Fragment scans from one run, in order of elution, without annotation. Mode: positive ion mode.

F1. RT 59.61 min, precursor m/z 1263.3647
632.8978 35
825.1285 39
901.4862 35
943.2693 49
944.9009 38
956.9493 39
957.8944 42
992.0422 44
1001.8929 47
1076.1528 67
1205.0021 42
1245.8984 100
1246.8632 78
1247.5787 42

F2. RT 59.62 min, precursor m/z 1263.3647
632.6424 13
651.5355 11
769.3446 10
955.7325 17
957.0256 22
957.7053 15
967.2908 13
1012.7026 15
1191.1748 9
1202.9601 10
1205.4689 10
1225.4371 9
1244.9210 100
1245.9424 60

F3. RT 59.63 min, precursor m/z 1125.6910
123.9682 7
144.8535 6
226.8496 8
497.0152 7
546.1057 7
569.1294 7
698.9676 7
731.2604 12
748.2696 7
787.3256 62
843.3898 100
899.4515 81
955.5146 35
967.9705 8

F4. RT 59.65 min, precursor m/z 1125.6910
504.6996 9
639.8341 9
718.7158 8
810.6626 9
812.5571 8
899.4973 27
955.6827 100
1011.6700 91
1037.1677 9
1040.7053 11
1066.0284 16
1067.6696 75
1107.2510 17
1108.0081 36

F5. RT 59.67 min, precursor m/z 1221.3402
343.0905 15
356.0976 8
371.3326 10
429.3323 12
430.2227 13
431.1389 9
446.1284 9
503.0234 11
776.5464 12
949.4033 10
1067.9092 13
1171.3253 12
1185.9092 20
1187.1586 100

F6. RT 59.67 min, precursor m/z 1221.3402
281.0504 4
327.0573 32
355.7918 61
430.1207 23
445.1232 11
503.0956 39
664.5487 24
725.3428 5
756.8770 18
937.6731 12
1132.0828 8
1161.2062 23
1186.1749 100
1204.1295 27

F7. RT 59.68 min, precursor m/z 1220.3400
325.2698 7
429.2101 28
503.2067 11
504.0465 10
603.6078 9
751.6334 7
935.9691 13
1125.9263 17
1161.7411 11
1169.4796 13
1171.7048 7
1183.5916 24
1184.7808 21
1185.4464 100

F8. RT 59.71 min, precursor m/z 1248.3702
281.0633 39
324.9972 33
326.9688 28
341.1783 25
355.1747 77
356.1926 38
371.6547 34
429.0981 100
430.1808 86
504.0710 29
741.7712 20
1176.3154 21
1186.1992 26
1238.4703 19

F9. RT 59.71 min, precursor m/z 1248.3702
281.0500 38
295.2145 9
324.9329 16
341.0780 27
355.0853 74
415.0665 15
429.0668 100
445.1764 36
503.1236 44
519.2150 17
651.4083 8
725.2852 13
1168.3389 11
1185.2627 49

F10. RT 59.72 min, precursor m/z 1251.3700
281.0897 38
355.0891 38
356.2630 29
357.1078 50
372.0979 21
429.1521 100
430.2196 25
431.2073 43
504.2667 23
505.1768 43
966.3645 22
1076.9076 26
1188.4065 75
1192.8928 21

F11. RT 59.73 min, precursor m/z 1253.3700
325.3810 51
326.8559 35
343.2050 56
357.1035 100
358.1525 35
363.3636 27
429.3116 36
430.1100 59
431.0420 86
447.1655 31
796.8427 34
1190.4824 100
1193.1582 43
1224.0679 24

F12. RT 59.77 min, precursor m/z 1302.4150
341.1159 8
493.1707 15
686.2758 19
788.0380 15
995.9122 20
996.8451 100
1173.0863 12
1181.2207 21
1183.2351 11
1215.1471 18
1229.0614 11
1259.2266 22
1285.0729 22
1286.1627 26

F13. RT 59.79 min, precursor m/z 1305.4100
291.1913 18
695.6742 29
848.6378 12
940.7885 40
980.9784 21
997.0402 65
997.8750 100
998.7521 26
1034.5946 41
1046.1096 12
1245.4194 28
1246.1774 13
1268.9172 13
1271.0054 23

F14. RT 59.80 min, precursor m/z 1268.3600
352.3285 26
355.1561 25
795.5801 64
813.9207 24
953.6093 49
1062.7164 38
1121.3984 40
1153.9073 29
1156.9930 35
1163.8549 32
1193.9514 25
1209.0896 24
1250.2560 64
1252.3630 100

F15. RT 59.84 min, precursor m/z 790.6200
184.0058 70
184.9906 21
185.9805 6
506.4717 2
524.4490 1
605.5626 100
606.6724 2
649.5994 8
731.5858 2
747.5942 8
748.6252 1

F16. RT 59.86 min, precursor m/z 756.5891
337.2912 8
364.2945 19
365.3285 13
367.3405 17
390.2915 64
391.0301 4
392.3191 41
393.3641 10
418.3504 5
420.3569 40
573.5605 12
615.6497 11
697.5636 100
738.6311 22

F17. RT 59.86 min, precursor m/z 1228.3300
1227.4597 16
1228.3973 100

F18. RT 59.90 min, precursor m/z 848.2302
206.9817 9
237.0298 100
311.0849 14
341.0067 6
355.0398 13
371.0842 13
385.0935 7
429.1027 11
445.1525 14
459.1459 7
533.1539 5
707.6478 8
788.6632 11
789.6288 7

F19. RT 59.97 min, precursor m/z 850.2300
163.0607 1
184.0723 6
223.0623 2
237.0782 100
238.0787 25
239.0747 24
299.0601 1
311.0967 5
312.0963 2
313.0944 2
355.0684 3
356.0691 1
357.0665 2

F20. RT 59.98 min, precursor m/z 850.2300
206.9918 8
236.9965 100
237.9677 32
239.0171 30
311.0503 11
312.0480 8
355.0343 10
371.0695 10
373.1552 8
431.0951 9
447.1166 8
709.6837 14
790.6403 9
791.6816 7

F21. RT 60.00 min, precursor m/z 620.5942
427.1359 3
547.0206 1
557.5558 1
560.6053 3
562.6671 2
563.4548 1
575.4822 4
584.6051 2
585.3710 2
588.6282 1
601.7291 2
602.6505 100
603.4747 14
604.3913 1

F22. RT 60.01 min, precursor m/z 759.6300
184.0145 100
185.0134 4
281.0783 2
392.3473 2
422.3195 2
463.2855 2
504.1901 2
617.6815 2
618.6425 26
661.6311 7
699.6134 2
700.5380 5
741.1118 3
741.7378 15

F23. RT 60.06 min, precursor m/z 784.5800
184.0015 3
392.3139 1
483.4160 2
511.4237 2
579.5934 2
599.5729 2
601.5857 14
642.6672 2
643.6774 13
723.8782 1
724.8673 18
725.5635 100
726.3625 3
766.6952 1

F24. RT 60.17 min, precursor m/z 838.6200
184.0011 40
652.8234 7
653.6085 100
654.6033 13
655.6134 3
697.7258 2
756.6466 7
761.5792 4
777.7894 10
778.6339 89
779.6202 40
780.5870 4
791.5842 11
820.7661 2

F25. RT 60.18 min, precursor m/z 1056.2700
250.8062 21
266.9701 33
280.9526 34
324.9530 16
340.9440 43
341.9825 19
355.0024 100
356.0616 46
371.0270 81
372.0168 45
429.1186 39
430.1473 37
445.0327 55
446.0953 43

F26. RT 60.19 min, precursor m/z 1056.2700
250.9694 9
266.9551 27
280.9838 29
325.0405 12
340.9897 41
355.0614 100
371.0541 74
429.0439 48
445.1206 64
519.2000 22
995.8986 14
1037.8746 19
1038.5352 13
1039.1447 10

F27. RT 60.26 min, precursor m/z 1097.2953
782.8881 28
783.7761 33
810.7805 76
814.6548 37
836.7667 24
868.8782 30
1011.0715 23
1017.6875 24
1022.8688 25
1039.3296 48
1041.1809 40
1071.1835 22
1079.9530 69
1080.8595 100

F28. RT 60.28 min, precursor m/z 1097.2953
337.1346 19
771.3800 19
835.6449 24
897.7472 17
951.8386 28
975.2863 18
1012.7391 28
1023.9380 20
1037.3754 22
1038.1847 26
1049.7477 18
1065.4814 30
1079.1111 100
1080.0183 76

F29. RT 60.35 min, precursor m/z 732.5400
184.0193 90
339.3243 2
340.3326 4
364.2532 6
365.2265 10
366.2676 5
368.3100 3
369.3770 2
392.2573 9
393.2929 13
394.3103 9
591.6119 100
592.4919 2
714.6343 11

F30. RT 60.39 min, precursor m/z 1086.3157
267.0399 7
281.1139 11
341.0670 7
342.0958 8
355.1627 26
356.0666 20
429.0916 25
430.1434 16
503.1907 22
504.2010 17
1036.9052 13
1038.2867 100
1052.4176 22
1057.8751 8

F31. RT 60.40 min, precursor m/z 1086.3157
267.0026 10
281.0651 22
325.0261 6
341.0761 21
355.0146 61
371.1670 13
429.0518 40
503.0887 37
577.2370 10
1025.9012 8
1037.0970 100
1051.2736 27
1067.9728 10
1068.9786 9

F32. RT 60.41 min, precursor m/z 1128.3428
355.1677 91
429.1877 46
430.1519 48
498.3880 100
499.3610 95
810.7178 55
844.2273 47
899.1356 45
981.9167 54
989.0017 51
1017.7982 52
1024.0321 67
1084.7085 53
1095.1010 68

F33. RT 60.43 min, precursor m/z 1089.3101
281.1117 10
341.0802 10
355.1068 25
356.1382 24
357.0829 18
429.1873 11
430.1936 19
431.1430 10
432.2906 11
504.2168 16
505.1552 15
1039.4980 24
1040.4087 100
1054.2906 40

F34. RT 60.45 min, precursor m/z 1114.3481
280.9896 55
325.1484 17
341.0021 17
355.1135 100
355.9928 75
371.1145 33
429.1583 64
430.1529 49
503.1208 47
504.2829 38
1037.6283 42
1038.2699 55
1052.3781 24
1069.8698 18

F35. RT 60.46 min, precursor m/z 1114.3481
267.0720 13
281.0152 34
340.9725 19
355.0544 100
371.1755 20
429.1644 62
445.2338 18
503.1395 52
519.1822 11
577.0815 17
1037.2986 43
1051.3781 19
1068.6704 58
1069.7623 24

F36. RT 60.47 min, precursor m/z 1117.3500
281.0662 56
282.0791 29
341.0649 32
355.0759 100
356.1355 84
357.1320 72
371.1600 31
429.1449 50
430.1419 55
431.1679 57
503.2606 46
505.1909 34
1040.3090 65
1054.2360 63

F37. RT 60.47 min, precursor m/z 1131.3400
499.5136 90
555.3321 47
702.8848 44
811.7533 51
831.5409 42
836.8451 45
855.7206 70
943.9312 47
969.8345 60
1016.1008 41
1048.9009 46
1096.0426 100
1113.2697 66
1114.0663 81

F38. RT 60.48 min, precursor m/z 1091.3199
156.0694 30
248.9520 30
264.2672 100
386.7444 31
455.9809 36
465.0706 31
605.3995 41
648.8536 38
664.6522 37
770.1673 37
1025.5376 35

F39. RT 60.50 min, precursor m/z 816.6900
184.0464 100
185.0259 23
186.0067 12
631.7411 1
675.6305 4
756.7106 4
757.6233 6
773.5470 11
797.8452 14
798.7561 12
799.6160 1

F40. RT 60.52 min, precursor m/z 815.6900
184.0450 100
185.0732 18
186.0319 5
796.8011 9
797.7792 19

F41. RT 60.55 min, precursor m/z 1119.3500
264.2673 37
355.1372 26
356.1367 39
357.0793 23
432.3910 19
506.1965 29
507.3427 37
614.6649 81
615.7409 32
632.7854 100
633.7415 27
794.8728 18
1042.3625 25
1101.9916 24

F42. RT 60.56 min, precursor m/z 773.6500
183.9528 100
184.9611 3
631.6611 1
632.6134 14
649.5061 1
713.7034 2
714.6041 1
730.5698 1
755.6050 17

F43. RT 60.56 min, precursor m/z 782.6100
146.9812 15
184.0724 100
264.2675 15
265.2708 12
363.2878 8
390.3073 6
391.3192 67
392.2910 13
393.3335 6
419.3500 14
577.5142 6
599.4959 16
641.5845 13
723.4747 8

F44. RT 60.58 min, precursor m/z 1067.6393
731.2657 2
787.3260 18
843.3900 90
899.4521 100
955.5142 95
1011.5759 17

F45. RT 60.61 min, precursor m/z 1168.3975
782.7440 1
810.7974 2
835.9131 3
1013.7405 6
1014.7271 3
1068.6836 18
1069.7155 100
1070.7572 34
1095.7383 1
1096.5134 1
1125.0885 2
1134.1661 3
1150.9508 3
1152.0916 3

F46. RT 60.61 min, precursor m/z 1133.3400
505.6055 29
628.6746 53
630.0360 34
646.8647 100
651.4349 47
773.6428 51
802.1760 36
871.8840 32
877.6591 37
939.9290 37
995.7339 33
1071.9218 29
1073.9897 32
1115.1235 66

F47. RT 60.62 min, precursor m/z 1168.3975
1012.7413 6
1013.7167 3
1067.8138 11
1068.7589 100
1069.7559 49
1070.6112 2

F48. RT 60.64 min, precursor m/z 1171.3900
775.0457 12
790.5671 17
800.7584 13
835.7753 14
836.8379 19
1070.8367 29
1071.7073 100
1072.7336 24
1089.7697 22
1111.3695 20
1113.9093 12
1115.8480 30
1126.8656 20
1154.1201 34

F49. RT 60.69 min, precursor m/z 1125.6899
353.3775 7
777.7048 6
810.7500 8
822.7126 7
836.7782 8
924.8918 8
942.2867 6
1064.2197 6
1065.0409 9
1067.6964 100
1089.9246 8
1107.0306 16
1107.9484 27
1108.6608 8

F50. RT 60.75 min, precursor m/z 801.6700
183.9843 70
185.0115 11
186.0592 3
659.6874 6
660.6559 100
661.4139 5
677.6753 4
741.6375 5
742.5100 5
757.4857 3
758.6855 4
782.8486 5
783.7479 17
801.6597 11

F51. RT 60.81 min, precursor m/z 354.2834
103.0724 100
175.0984 71
266.9562 5
309.2261 1
336.3163 8
337.2374 31

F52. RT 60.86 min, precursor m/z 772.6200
184.0195 100
480.4392 1
532.3960 5
630.6818 3
631.6730 66
712.7917 4
713.5553 9
729.6945 6
753.7770 2
754.7610 8
755.7323 1

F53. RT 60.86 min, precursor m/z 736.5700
124.9993 3
184.0725 100
185.0762 25
186.0769 11
264.2675 3

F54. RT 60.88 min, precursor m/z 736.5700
183.9967 100
184.9690 27
185.9788 11
264.1893 3
479.3519 1
551.5729 4
612.6216 24
616.7069 1
638.6652 1
673.6443 2
691.5463 5
701.6056 3
718.7124 5
719.5436 2

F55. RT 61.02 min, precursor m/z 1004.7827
623.9823 26
624.7251 53
625.5909 100
810.9189 33
835.7485 17
836.5656 24
855.9523 18
923.9265 27
929.0594 22
943.1426 20
944.7737 54
945.7057 26
986.8978 90
987.8051 31

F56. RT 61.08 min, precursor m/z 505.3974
281.2353 10
283.0761 16
417.1777 16
424.3466 12
445.4645 12
447.3113 21
460.3499 33
469.5626 16
470.3435 11
486.7229 13
487.4590 100
488.3947 30
489.2645 11
497.2779 19

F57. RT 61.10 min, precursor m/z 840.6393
184.0095 39
525.5280 1
654.7798 2
655.6235 100
656.5088 3
779.7946 4
780.6890 14
781.6326 5
782.6273 2
793.6694 2
810.8940 3
811.7942 2
821.9675 2
822.7985 3

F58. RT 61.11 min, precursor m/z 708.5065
184.0722 20
185.0759 6
186.0764 2
383.1382 2
439.2009 19
495.2633 100
551.3254 48
607.3877 11

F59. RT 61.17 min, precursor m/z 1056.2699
248.8970 8
250.9702 14
266.9709 32
281.0365 53
297.1101 4
299.1669 4
324.9779 20
340.9990 53
355.1072 100
371.1175 93
429.1111 58
445.1248 98
503.1333 12
519.1429 26

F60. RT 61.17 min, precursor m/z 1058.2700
266.9979 46
281.0118 30
341.0294 50
355.0617 100
356.1337 51
357.0353 51
371.0678 97
372.1550 47
373.0968 36
429.1741 52
430.0706 34
445.1536 59
446.1354 42
447.1234 33

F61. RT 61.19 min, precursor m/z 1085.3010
267.0237 23
281.1135 21
341.0441 29
341.9643 19
355.0489 64
356.1258 47
371.1235 76
372.1194 24
429.0912 42
430.0625 21
445.0771 51
446.2493 45
1026.7109 40
1067.0419 100

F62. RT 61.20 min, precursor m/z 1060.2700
95.0321 49
97.1200 54
99.9193 52
198.8429 48
263.1176 48
276.0745 50
293.1101 49
357.0703 100
433.2285 97
578.4503 48
647.9365 53
729.6924 52
850.7733 51
896.7678 58

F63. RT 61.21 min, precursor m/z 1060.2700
267.0470 53
281.0006 43
283.1140 47
341.0699 62
355.1180 87
356.0590 74
357.1121 93
371.2168 80
373.1898 100
430.1265 47
431.2700 71
445.0548 47
446.0713 47
447.2544 71

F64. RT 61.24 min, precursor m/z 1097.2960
297.0660 35
493.6765 47
656.3299 31
744.7986 53
792.6528 45
829.1426 48
835.8806 62
836.7402 62
855.7312 57
877.7351 32
1019.1219 36
1034.8492 38
1078.9918 100
1080.6813 83

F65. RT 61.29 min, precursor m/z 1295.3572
267.9652 13
327.0343 13
355.0901 32
429.1832 12
431.1909 26
809.6199 17
929.3129 17
1101.6311 14
1148.2113 12
1233.3768 12
1245.2693 19
1251.3464 18
1261.2605 100
1279.0277 17

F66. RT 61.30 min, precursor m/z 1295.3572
355.1281 17
428.9475 9
503.0836 8
663.3622 8
764.6539 8
871.0592 9
932.1541 14
1052.0685 8
1151.1641 8
1242.5004 9
1258.8889 16
1259.7188 29
1260.3757 100
1278.0372 29

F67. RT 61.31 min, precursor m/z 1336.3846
577.4098 34
591.8020 25
730.1134 39
768.6837 27
811.0211 23
823.0365 86
868.6936 48
951.9597 34
1069.9885 62
1084.8904 31
1235.1115 26
1277.0695 71
1319.1327 38
1320.1349 100

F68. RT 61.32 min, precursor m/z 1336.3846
312.0884 33
573.1974 35
589.2756 33
879.8907 69
889.2206 36
970.9880 100
1028.7253 51
1097.5028 48
1276.0881 53
1277.2493 37
1289.8661 64
1306.3898 40
1318.2467 53
1320.3389 49

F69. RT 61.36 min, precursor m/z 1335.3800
644.4186 19
695.3600 17
710.4141 27
715.5299 65
863.7137 36
889.2576 22
897.0087 28
908.3190 63
1003.0850 16
1043.0579 100
1129.8176 20
1277.1560 39

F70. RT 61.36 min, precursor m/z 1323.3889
281.0983 32
296.9408 23
341.0717 27
343.0477 25
355.1482 82
356.2102 88
429.1883 95
430.1210 53
431.2203 57
504.1737 61
505.2612 23
1023.6132 33
1259.3879 40
1261.1665 100

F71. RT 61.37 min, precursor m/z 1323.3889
281.1428 17
326.8999 22
341.1642 26
355.1727 55
356.2209 46
371.1884 10
429.1402 100
430.1932 22
445.4164 14
503.1643 30
578.3256 12
984.3260 8
1144.4620 8
1260.2991 94

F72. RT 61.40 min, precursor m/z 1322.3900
281.1184 26
295.0262 5
325.0632 14
341.0727 7
355.0684 98
371.1344 21
429.1192 100
445.1610 15
503.2738 37
503.9209 6
957.0281 8
1210.2159 7
1258.9756 21
1259.6570 17

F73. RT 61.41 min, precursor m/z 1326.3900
281.0581 34
342.0835 24
343.0278 25
355.1824 82
356.0968 38
357.0772 53
358.1229 39
373.4621 20
429.1275 50
431.0275 60
445.3007 27
503.1366 42
757.7306 35
1263.1992 100

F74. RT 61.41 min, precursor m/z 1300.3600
1265.3599 1
1300.3735 100

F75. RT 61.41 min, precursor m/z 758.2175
149.0443 92
167.0547 20
184.0724 42
221.0834 43
225.0419 43
239.0939 21
281.0501 74
285.0085 30
299.0606 100
341.0166 41
344.9750 38
355.0685 17
359.0273 67
415.0350 17

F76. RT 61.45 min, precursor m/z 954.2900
211.0093 5
220.1744 5
223.0612 5
232.2077 4
237.0779 100
238.0794 20
239.0750 19
319.7471 5
451.4669 5
536.8764 5
683.5433 5
777.6592 5
798.3298 5
875.7949 5

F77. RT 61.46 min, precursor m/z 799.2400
183.9939 100
185.0269 3
613.8534 2
615.6555 3
655.8745 1
657.5952 27
658.6841 18
739.5350 27
740.5598 14
741.6705 2
755.7070 7
756.6730 7
780.6995 3
781.7388 18

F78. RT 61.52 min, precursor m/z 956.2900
237.0778 3
675.1966 3
731.2688 6
732.2667 5
767.3561 3
768.3558 4
787.3268 7
788.3291 8
823.4277 8
824.4265 9
843.3892 54
844.3926 61
899.4520 70
900.4539 100

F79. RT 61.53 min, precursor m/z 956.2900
237.0192 7
238.0324 4
239.0286 4
240.0472 1
683.3156 2
685.2316 3
809.7810 2
810.7190 2
899.5176 30
900.5186 28
906.3813 13
907.3026 100
908.1373 1
937.9111 2

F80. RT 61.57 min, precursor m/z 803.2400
183.9765 100
184.8709 8
371.1644 3
414.2727 6
661.6609 17
662.6995 7
678.6569 5
679.7079 15
743.6752 5
744.6572 7
759.5551 57
760.6052 23
784.7799 11
785.7717 5

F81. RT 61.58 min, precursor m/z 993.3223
390.3065 27
508.2962 19
544.0223 25
783.7595 18
810.7017 21
811.7085 51
871.9797 22
911.9124 35
917.7069 18
946.7382 20
950.8561 18
957.9371 19
975.0287 72
976.0399 100

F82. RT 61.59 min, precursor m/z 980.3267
428.9801 6
430.1973 4
600.7283 3
776.7579 10
835.7136 100
836.7550 3
870.9523 4
875.8152 5
896.6924 3
904.3826 13
905.7588 3
949.5981 3
963.0801 11
963.9950 6

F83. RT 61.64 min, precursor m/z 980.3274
281.0772 36
355.1794 52
429.1499 59
503.1960 46
600.5947 50
837.1595 39
856.7583 34
879.9912 30
903.3060 73
919.6636 68
921.8053 32
962.0847 100
962.8696 91
963.8080 48

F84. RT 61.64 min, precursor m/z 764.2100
149.0441 5
151.0410 3
184.0723 100
185.0761 15
223.0794 3
283.0465 5
300.0610 3
301.0576 6
302.0583 4
303.0546 3
361.0251 4
363.0218 3
417.0318 3
419.0311 4

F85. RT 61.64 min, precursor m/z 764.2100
184.0167 100
184.9839 19
281.1099 14
282.0089 16
282.9981 46
284.0817 24
285.0100 25
431.0792 17
433.0766 23
505.1126 16
506.1082 21
507.1282 54
508.1161 24
509.0884 28

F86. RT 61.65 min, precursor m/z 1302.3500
1301.4668 57
1302.4363 100

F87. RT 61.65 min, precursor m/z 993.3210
375.3362 28
389.3443 46
731.6395 30
789.7704 38
795.8929 28
809.7537 38
811.8625 31
833.6370 42
835.9308 33
871.7782 56
893.6431 31
936.6487 30
951.2009 28
977.8474 100

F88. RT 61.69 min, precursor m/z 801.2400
184.0748 100
185.0536 19
455.2029 7
561.6835 4
639.0225 5
659.7523 62
660.7560 86
740.8417 6
741.6506 7
757.6553 14
758.5688 7
759.2679 5
782.8381 25
783.8728 18

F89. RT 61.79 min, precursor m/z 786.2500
184.0410 100
281.2094 3
390.3943 9
391.2981 8
503.2092 3
601.5944 7
602.6406 7
644.7679 21
645.7389 4
725.5872 7
726.5909 58
727.6604 19
767.7170 16
768.6937 8

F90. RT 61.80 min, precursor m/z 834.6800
446.4136 4
649.6015 5
652.7137 5
747.5780 4
774.6648 9
775.6814 11
776.6818 100
777.6398 2

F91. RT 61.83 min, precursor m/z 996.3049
341.0797 8
342.0577 5
355.0958 10
356.1010 5
371.1542 18
372.0623 6
429.1824 10
445.1609 12
446.1325 8
813.8104 8
835.7351 100
836.6818 7
978.8199 7
980.0187 12

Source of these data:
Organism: Mus musculus
Acquired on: LTQ Orbitrap Velos
Preparation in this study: MPLEx chloroform/methanol extraction of homogenized lung; lipid (organic) phase analyzed by LC-MS/MS on LTQ Orbitrap Velos, positive mode.
Study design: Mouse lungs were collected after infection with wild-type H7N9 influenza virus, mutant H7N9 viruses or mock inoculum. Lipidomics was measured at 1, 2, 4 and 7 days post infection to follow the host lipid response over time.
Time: 7 days
Method: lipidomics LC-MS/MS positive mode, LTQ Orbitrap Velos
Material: lung
Project: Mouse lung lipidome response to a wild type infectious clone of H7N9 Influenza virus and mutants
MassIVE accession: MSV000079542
